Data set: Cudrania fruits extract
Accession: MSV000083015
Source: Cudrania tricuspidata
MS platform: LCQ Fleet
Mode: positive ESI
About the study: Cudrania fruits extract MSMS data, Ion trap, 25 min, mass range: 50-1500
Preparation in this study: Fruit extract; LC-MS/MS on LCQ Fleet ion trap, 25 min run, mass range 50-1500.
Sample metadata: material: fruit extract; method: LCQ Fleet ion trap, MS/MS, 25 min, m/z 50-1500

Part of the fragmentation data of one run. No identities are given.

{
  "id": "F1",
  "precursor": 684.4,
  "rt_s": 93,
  "ms2": [[269.0, 4], [285.0, 2], [298.9, 2], [325.2, 6], [341.1, 10], [355.3, 19], [358.4, 6], [359.0, 43], [429.3, 100], [445.3, 2]]
}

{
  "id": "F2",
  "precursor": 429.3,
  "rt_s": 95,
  "ms2": [[341.1, 20], [343.0, 3], [358.4, 17], [359.0, 100]]
}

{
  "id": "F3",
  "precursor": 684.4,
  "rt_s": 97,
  "ms2": [[269.1, 3], [285.1, 3], [325.2, 6], [341.2, 9], [343.0, 2], [355.2, 21], [359.0, 49], [429.2, 100], [445.3, 2], [489.3, 1]]
}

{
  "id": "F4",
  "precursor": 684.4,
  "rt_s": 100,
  "ms2": [[269.1, 3], [285.1, 3], [299.0, 2], [325.2, 4], [341.2, 9], [343.2, 2], [355.3, 19], [358.9, 47], [429.3, 100], [445.3, 2]]
}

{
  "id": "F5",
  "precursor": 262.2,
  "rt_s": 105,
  "ms2": [[118.0, 9], [130.0, 4], [196.2, 3], [216.2, 29], [234.2, 39], [244.1, 100]]
}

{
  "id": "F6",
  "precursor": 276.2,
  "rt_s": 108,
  "ms2": [[86.0, 2], [132.0, 11], [144.1, 5], [210.0, 1], [230.2, 40], [248.2, 50], [258.2, 100]]
}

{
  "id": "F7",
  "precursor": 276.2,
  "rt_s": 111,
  "ms2": [[86.0, 2], [132.1, 10], [144.1, 3], [230.2, 31], [248.2, 36], [258.2, 100]]
}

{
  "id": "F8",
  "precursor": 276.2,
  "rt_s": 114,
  "ms2": [[86.0, 2], [87.9, 1], [132.0, 11], [144.0, 3], [220.2, 1], [230.1, 28], [248.3, 32], [258.2, 100]]
}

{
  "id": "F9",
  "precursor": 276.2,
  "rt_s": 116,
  "ms2": [[85.9, 2], [132.0, 10], [144.1, 3], [210.1, 1], [220.1, 1], [230.1, 28], [248.1, 35], [258.2, 100]]
}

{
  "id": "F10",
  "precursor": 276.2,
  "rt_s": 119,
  "ms2": [[85.9, 2], [87.9, 1], [132.0, 8], [144.0, 3], [210.1, 1], [220.1, 1], [230.2, 25], [248.1, 33], [258.2, 100]]
}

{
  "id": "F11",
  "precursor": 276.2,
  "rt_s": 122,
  "ms2": [[86.0, 2], [87.9, 1], [132.0, 8], [144.1, 3], [220.2, 2], [230.1, 25], [248.2, 29], [258.2, 100]]
}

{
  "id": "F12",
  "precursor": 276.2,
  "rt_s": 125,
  "ms2": [[86.0, 2], [87.9, 1], [132.1, 10], [144.0, 3], [220.1, 1], [230.1, 25], [248.2, 32], [258.2, 100]]
}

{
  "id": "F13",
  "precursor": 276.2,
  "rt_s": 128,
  "ms2": [[85.9, 2], [132.0, 9], [144.0, 3], [210.1, 1], [220.1, 1], [230.2, 26], [248.3, 32], [258.2, 100]]
}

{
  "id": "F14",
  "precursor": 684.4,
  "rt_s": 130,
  "ms2": [[269.1, 3], [285.1, 2], [299.0, 2], [325.1, 5], [341.1, 9], [342.9, 2], [355.2, 19], [358.9, 49], [429.2, 100], [445.2, 2]]
}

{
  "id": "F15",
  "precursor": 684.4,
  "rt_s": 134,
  "ms2": [[269.1, 4], [285.1, 3], [325.2, 6], [341.1, 10], [343.1, 2], [355.2, 20], [358.3, 6], [359.0, 45], [429.2, 100], [445.2, 2]]
}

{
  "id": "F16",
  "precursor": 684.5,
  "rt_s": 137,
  "ms2": [[269.0, 4], [285.1, 3], [298.9, 2], [325.1, 5], [341.2, 10], [355.2, 19], [358.3, 5], [358.9, 41], [429.3, 100], [445.2, 2]]
}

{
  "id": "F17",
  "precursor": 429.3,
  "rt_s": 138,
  "ms2": [[341.2, 21], [343.1, 3], [358.4, 15], [359.0, 100]]
}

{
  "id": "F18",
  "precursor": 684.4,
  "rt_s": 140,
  "ms2": [[269.1, 3], [285.0, 2], [299.0, 1], [325.1, 5], [341.1, 10], [342.9, 2], [355.3, 22], [358.9, 48], [429.2, 100], [445.3, 1]]
}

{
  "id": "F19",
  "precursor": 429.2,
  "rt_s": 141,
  "ms2": [[341.2, 20], [343.1, 2], [358.4, 18], [359.1, 100]]
}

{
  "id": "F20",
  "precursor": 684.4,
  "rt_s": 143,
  "ms2": [[269.1, 3], [285.0, 2], [299.1, 2], [325.2, 4], [341.1, 10], [342.9, 2], [355.2, 19], [358.9, 49], [429.3, 100], [445.3, 2]]
}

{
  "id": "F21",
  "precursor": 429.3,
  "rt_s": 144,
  "ms2": [[341.1, 16], [343.1, 2], [358.3, 11], [358.9, 100]]
}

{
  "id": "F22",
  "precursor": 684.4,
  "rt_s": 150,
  "ms2": [[269.0, 3], [285.0, 3], [325.1, 6], [341.2, 11], [343.1, 2], [355.2, 20], [358.4, 7], [359.1, 45], [429.3, 100], [445.2, 2]]
}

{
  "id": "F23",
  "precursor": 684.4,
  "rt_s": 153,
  "ms2": [[269.1, 4], [285.1, 3], [299.0, 2], [325.2, 5], [341.1, 10], [343.1, 2], [355.2, 21], [358.9, 48], [429.3, 100], [445.3, 2]]
}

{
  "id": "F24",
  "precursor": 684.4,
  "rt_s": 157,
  "ms2": [[269.1, 3], [285.0, 2], [299.0, 2], [325.2, 6], [341.1, 9], [343.0, 3], [355.3, 19], [358.9, 48], [429.2, 100], [445.3, 2]]
}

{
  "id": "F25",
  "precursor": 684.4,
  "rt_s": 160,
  "ms2": [[269.1, 3], [285.1, 2], [298.8, 2], [325.2, 5], [341.1, 10], [343.1, 2], [355.2, 23], [358.9, 51], [429.2, 100], [445.2, 2]]
}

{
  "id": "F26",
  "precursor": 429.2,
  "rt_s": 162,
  "ms2": [[341.1, 17], [343.1, 3], [358.3, 15], [359.0, 100]]
}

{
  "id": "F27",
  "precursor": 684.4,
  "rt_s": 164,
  "ms2": [[269.0, 4], [285.1, 2], [299.0, 2], [325.1, 5], [341.1, 9], [343.1, 2], [355.2, 19], [358.9, 46], [429.2, 100], [445.3, 2]]
}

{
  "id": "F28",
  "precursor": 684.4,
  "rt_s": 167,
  "ms2": [[269.1, 4], [285.1, 2], [325.2, 5], [341.1, 9], [343.1, 2], [355.3, 21], [358.5, 10], [359.1, 42], [429.2, 100], [445.3, 3]]
}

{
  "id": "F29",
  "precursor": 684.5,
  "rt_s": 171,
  "ms2": [[269.1, 4], [285.2, 2], [325.1, 5], [341.1, 9], [343.0, 3], [355.2, 19], [358.3, 5], [359.0, 43], [429.2, 100], [445.3, 2]]
}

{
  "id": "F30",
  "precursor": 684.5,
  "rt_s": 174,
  "ms2": [[225.1, 1], [269.0, 3], [285.1, 2], [325.1, 8], [341.1, 9], [342.9, 2], [355.3, 21], [358.9, 48], [429.3, 100], [445.2, 2]]
}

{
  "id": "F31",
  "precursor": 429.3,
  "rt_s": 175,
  "ms2": [[341.2, 20], [343.1, 2], [358.3, 12], [358.9, 100]]
}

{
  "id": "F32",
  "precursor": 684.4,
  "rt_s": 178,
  "ms2": [[269.1, 3], [285.1, 2], [299.0, 2], [325.1, 6], [341.2, 10], [343.0, 2], [355.3, 23], [358.9, 48], [429.2, 100], [445.3, 2]]
}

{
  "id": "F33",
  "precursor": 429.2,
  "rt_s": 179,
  "ms2": [[341.1, 20], [343.1, 3], [358.4, 16], [359.1, 100]]
}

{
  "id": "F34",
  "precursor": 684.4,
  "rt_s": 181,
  "ms2": [[238.9, 1], [269.1, 3], [285.1, 2], [325.2, 4], [341.2, 10], [343.1, 2], [355.3, 21], [358.8, 49], [429.2, 100], [445.2, 2]]
}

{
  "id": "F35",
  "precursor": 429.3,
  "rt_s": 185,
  "ms2": [[341.1, 18], [343.2, 3], [358.3, 17], [359.1, 100]]
}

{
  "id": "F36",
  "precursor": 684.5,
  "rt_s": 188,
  "ms2": [[269.1, 4], [285.1, 2], [325.2, 6], [341.2, 11], [343.1, 2], [355.2, 21], [358.3, 6], [359.0, 45], [429.2, 100], [445.3, 2]]
}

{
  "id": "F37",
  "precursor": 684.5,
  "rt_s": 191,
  "ms2": [[269.1, 3], [285.1, 2], [299.0, 2], [325.1, 5], [341.2, 9], [343.0, 2], [355.2, 20], [358.9, 50], [429.3, 100], [445.2, 2]]
}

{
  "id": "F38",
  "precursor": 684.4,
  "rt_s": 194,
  "ms2": [[269.1, 3], [285.1, 2], [299.0, 2], [325.2, 5], [341.2, 10], [343.2, 2], [355.2, 20], [358.9, 49], [429.3, 100], [445.3, 2]]
}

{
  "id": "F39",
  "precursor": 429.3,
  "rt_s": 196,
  "ms2": [[341.2, 20], [343.2, 2], [358.3, 11], [359.0, 100]]
}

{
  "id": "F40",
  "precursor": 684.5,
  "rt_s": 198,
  "ms2": [[269.1, 4], [285.1, 3], [325.2, 6], [341.2, 10], [343.1, 2], [355.2, 20], [358.4, 7], [359.0, 39], [429.2, 100], [445.3, 2]]
}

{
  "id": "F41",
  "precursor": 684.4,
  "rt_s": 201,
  "ms2": [[269.1, 3], [285.0, 2], [325.1, 5], [341.1, 8], [343.1, 1], [355.2, 18], [358.4, 8], [359.1, 40], [429.3, 100], [445.4, 2]]
}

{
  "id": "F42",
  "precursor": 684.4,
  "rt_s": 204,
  "ms2": [[269.1, 3], [285.1, 2], [299.0, 3], [325.2, 6], [341.1, 10], [343.1, 3], [355.2, 17], [358.4, 6], [359.0, 41], [429.3, 100]]
}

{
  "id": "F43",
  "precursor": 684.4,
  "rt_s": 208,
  "ms2": [[269.0, 4], [285.1, 2], [299.1, 2], [325.1, 6], [341.2, 10], [343.2, 2], [355.3, 19], [359.0, 49], [429.3, 100], [445.3, 2]]
}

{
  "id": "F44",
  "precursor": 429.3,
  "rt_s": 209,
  "ms2": [[341.2, 18], [343.1, 3], [358.3, 13], [359.0, 100]]
}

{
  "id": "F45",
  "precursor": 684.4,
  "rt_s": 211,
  "ms2": [[269.1, 3], [285.1, 2], [325.1, 5], [341.2, 10], [343.0, 2], [355.2, 19], [358.3, 5], [358.9, 42], [429.2, 100], [445.3, 2]]
}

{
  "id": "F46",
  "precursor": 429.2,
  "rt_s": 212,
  "ms2": [[341.2, 18], [343.1, 4], [358.5, 27], [359.1, 100]]
}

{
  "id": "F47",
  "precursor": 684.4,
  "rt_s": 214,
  "ms2": [[221.1, 1], [269.0, 3], [285.1, 3], [325.2, 5], [341.2, 10], [343.1, 3], [355.3, 20], [358.9, 51], [429.3, 100], [445.2, 2]]
}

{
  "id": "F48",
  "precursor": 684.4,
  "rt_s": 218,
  "ms2": [[269.0, 3], [285.1, 2], [325.1, 6], [341.1, 9], [343.0, 2], [355.3, 19], [358.4, 9], [359.0, 41], [429.2, 100], [445.2, 2]]
}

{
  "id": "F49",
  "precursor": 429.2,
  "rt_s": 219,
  "ms2": [[341.3, 20], [343.0, 3], [357.2, 1], [358.4, 19], [359.0, 100]]
}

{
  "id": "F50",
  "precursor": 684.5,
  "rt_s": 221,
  "ms2": [[269.0, 3], [285.0, 2], [299.0, 2], [325.1, 6], [341.1, 10], [343.0, 2], [355.2, 20], [358.9, 49], [429.3, 100], [445.3, 2]]
}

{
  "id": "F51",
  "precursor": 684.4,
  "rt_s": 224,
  "ms2": [[269.1, 4], [285.1, 2], [299.0, 2], [325.1, 4], [341.1, 11], [343.2, 1], [355.2, 21], [358.9, 46], [429.3, 100], [445.2, 2]]
}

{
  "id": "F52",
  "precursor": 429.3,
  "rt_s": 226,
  "ms2": [[341.2, 19], [343.1, 2], [358.2, 11], [358.9, 100]]
}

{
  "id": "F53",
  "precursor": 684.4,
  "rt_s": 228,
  "ms2": [[269.1, 3], [285.2, 3], [299.0, 2], [325.2, 6], [341.2, 10], [343.1, 1], [355.2, 19], [358.9, 47], [429.2, 100], [445.2, 1]]
}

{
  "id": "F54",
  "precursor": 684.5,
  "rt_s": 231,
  "ms2": [[269.1, 3], [285.1, 3], [325.2, 5], [341.2, 11], [343.0, 2], [355.2, 20], [358.4, 8], [359.0, 42], [429.2, 100], [445.2, 2]]
}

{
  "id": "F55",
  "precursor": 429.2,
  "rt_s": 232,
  "ms2": [[341.2, 19], [343.2, 3], [358.5, 25], [359.1, 100]]
}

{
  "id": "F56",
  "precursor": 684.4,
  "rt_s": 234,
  "ms2": [[269.1, 3], [285.1, 2], [298.9, 2], [325.1, 6], [341.2, 9], [342.9, 2], [355.2, 20], [358.3, 6], [359.0, 43], [429.2, 100]]
}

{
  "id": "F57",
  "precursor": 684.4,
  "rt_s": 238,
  "ms2": [[269.1, 3], [285.0, 2], [325.1, 5], [341.1, 9], [343.0, 2], [355.2, 19], [358.3, 7], [359.0, 41], [429.2, 100], [445.3, 2]]
}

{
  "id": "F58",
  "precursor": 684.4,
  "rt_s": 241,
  "ms2": [[269.1, 3], [285.1, 2], [298.9, 2], [325.2, 5], [341.1, 11], [343.0, 2], [355.3, 22], [358.9, 53], [429.2, 100], [445.2, 2]]
}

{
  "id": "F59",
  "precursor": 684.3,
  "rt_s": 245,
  "ms2": [[269.0, 3], [285.2, 2], [325.2, 5], [341.2, 9], [343.1, 2], [355.2, 19], [358.3, 6], [358.9, 43], [429.2, 100], [445.2, 2]]
}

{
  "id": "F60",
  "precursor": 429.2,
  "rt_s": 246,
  "ms2": [[341.1, 19], [343.1, 4], [358.3, 11], [358.9, 100]]
}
